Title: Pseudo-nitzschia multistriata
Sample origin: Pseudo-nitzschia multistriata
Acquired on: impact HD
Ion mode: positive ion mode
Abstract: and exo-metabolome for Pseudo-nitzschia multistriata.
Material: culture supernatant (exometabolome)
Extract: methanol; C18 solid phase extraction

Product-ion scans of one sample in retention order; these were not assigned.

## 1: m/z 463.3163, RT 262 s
{"mass": [108.9864, 109.9894, 121.0650, 158.9774, 327.1830, 328.1864, 329.1847, 460.3517, 461.3183, 463.3170],
 "intensity": [11, 1, 1, 7, 100, 20, 5, 4, 11, 3]}

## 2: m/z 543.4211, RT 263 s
{"mass": [97.0217, 102.0862, 109.0622, 123.0050, 123.0451, 125.0595, 137.1000, 152.0760, 167.0416, 184.1075, 193.0571, 193.0975, 209.0531, 211.0690, 237.0882, 295.1419, 393.1949, 485.3910, 540.4064, 541.3255, 541.4036, 543.4205],
 "intensity": [1, 2, 1, 1, 1, 1, 1, 1, 1, 1, 1, 1, 1, 1, 1, 1, 1, 1, 1, 11, 14, 100]}

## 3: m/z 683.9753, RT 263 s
{"mass": [85.0562, 89.0165, 117.0526, 133.0509, 147.0680, 177.0833, 179.0771, 183.1812, 221.1208, 263.1084, 283.1601, 285.2621, 291.1386, 293.1268, 295.0993, 297.1109, 375.1064, 377.2042, 681.3569, 681.4478, 681.5662, 682.4672],
 "intensity": [24, 55, 43, 100, 21, 53, 20, 24, 29, 19, 24, 22, 26, 22, 41, 20, 26, 23, 21, 68, 20, 42]}

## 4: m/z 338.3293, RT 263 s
{"mass": [69.0209, 81.0234, 83.0417, 93.0267, 95.0432, 97.0223, 97.0590, 100.0368, 107.0461, 109.0643, 111.0409, 121.0645, 124.0479, 128.0704, 135.0833, 142.0886, 153.0993, 199.9401, 256.2437, 257.2440, 303.2894, 338.3274],
 "intensity": [5, 10, 8, 6, 8, 6, 9, 5, 6, 6, 6, 5, 6, 5, 6, 4, 5, 4, 100, 6, 5, 15]}

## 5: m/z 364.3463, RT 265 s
{"mass": [69.0220, 83.0412, 93.0268, 95.0435, 97.0606, 107.0454, 109.0610, 111.0783, 114.0525, 121.0650, 128.0687, 135.0456, 135.0813, 142.0896, 149.1006, 153.0591, 170.0893, 247.2192, 265.2326, 282.2623, 338.2915, 364.3457],
 "intensity": [6, 12, 7, 7, 11, 8, 8, 10, 10, 10, 10, 10, 11, 9, 14, 10, 8, 8, 7, 15, 23, 100]}

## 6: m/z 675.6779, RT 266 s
{"mass": [83.0402, 95.0433, 97.0593, 109.0617, 111.0779, 114.0525, 128.0714, 135.0812, 142.0891, 149.0998, 156.1066, 170.1245, 240.2110, 254.2283, 303.2899, 304.2933, 321.3010, 322.3039, 338.3293, 339.3335, 340.3355, 673.4875],
 "intensity": [5, 4, 7, 4, 6, 6, 6, 6, 4, 6, 5, 4, 4, 4, 18, 4, 26, 8, 100, 22, 4, 5]}

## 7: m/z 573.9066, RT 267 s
{"mass": [89.0146, 133.0518, 144.0452, 177.0845, 195.0966, 203.1176, 221.1145, 237.0880, 251.1063, 283.1596, 299.0941, 300.0977, 421.2325, 435.2306, 436.2280, 481.2508, 529.3688, 569.3088, 571.3575, 571.4172, 571.4530, 572.3724],
 "intensity": [25, 35, 8, 19, 8, 8, 11, 10, 9, 13, 81, 17, 8, 51, 19, 10, 10, 13, 26, 100, 70, 20]}

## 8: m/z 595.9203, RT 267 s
{"mass": [71.0384, 103.0348, 123.0061, 123.0428, 127.1110, 133.0509, 147.0681, 161.0894, 177.0840, 183.1819, 237.1499, 241.2295, 253.0911, 253.1224, 285.2643, 311.2712, 329.2921, 339.1291, 421.2462, 593.4325, 594.3571, 594.4081],
 "intensity": [27, 45, 20, 25, 19, 22, 27, 22, 21, 100, 19, 24, 20, 19, 36, 26, 19, 19, 18, 61, 20, 47]}

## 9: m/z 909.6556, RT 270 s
{"mass": [89.0177, 117.0520, 133.0504, 134.0540, 177.0838, 178.0878, 179.0901, 369.1787, 427.2418, 564.3770, 639.2962, 775.4238, 905.6910, 906.6948, 907.5857, 907.6832, 909.6551],
 "intensity": [1, 1, 3, 1, 1, 1, 1, 1, 1, 1, 1, 1, 1, 1, 1, 1, 100]}

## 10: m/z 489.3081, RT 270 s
{"mass": [97.0227, 109.0619, 123.0063, 123.0423, 133.0646, 144.0147, 179.0390, 200.2146, 265.0430, 312.3083, 319.1724, 321.1086, 363.1627, 377.1790, 378.1830, 417.2497, 418.2682, 433.2525, 486.3951, 487.3528, 487.4068, 489.3010],
 "intensity": [2, 4, 3, 5, 3, 3, 2, 2, 10, 3, 2, 13, 3, 17, 4, 6, 3, 4, 3, 25, 100, 6]}

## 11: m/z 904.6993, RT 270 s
{"mass": [85.0562, 89.0162, 113.0945, 115.0370, 117.0516, 131.0320, 133.0504, 141.1313, 177.0836, 221.1159, 297.2998, 341.3297, 365.1808, 427.2353, 563.3715, 821.6010, 822.5978, 887.6673, 888.6783, 902.5597, 902.6291, 904.7020],
 "intensity": [10, 88, 12, 11, 26, 9, 100, 12, 89, 14, 10, 16, 10, 20, 30, 34, 11, 15, 12, 12, 10, 60]}

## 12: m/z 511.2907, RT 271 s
{"mass": [107.0465, 109.0262, 109.0611, 118.0861, 121.0278, 123.0043, 131.0513, 133.0504, 139.0414, 142.9109, 180.0725, 253.1234, 309.1188, 382.3290, 508.4788, 508.5721, 509.2500, 509.3221, 509.3745, 509.4418, 509.5793, 511.2908],
 "intensity": [27, 17, 37, 16, 18, 18, 19, 15, 18, 17, 15, 20, 15, 15, 23, 22, 17, 33, 87, 20, 22, 100]}
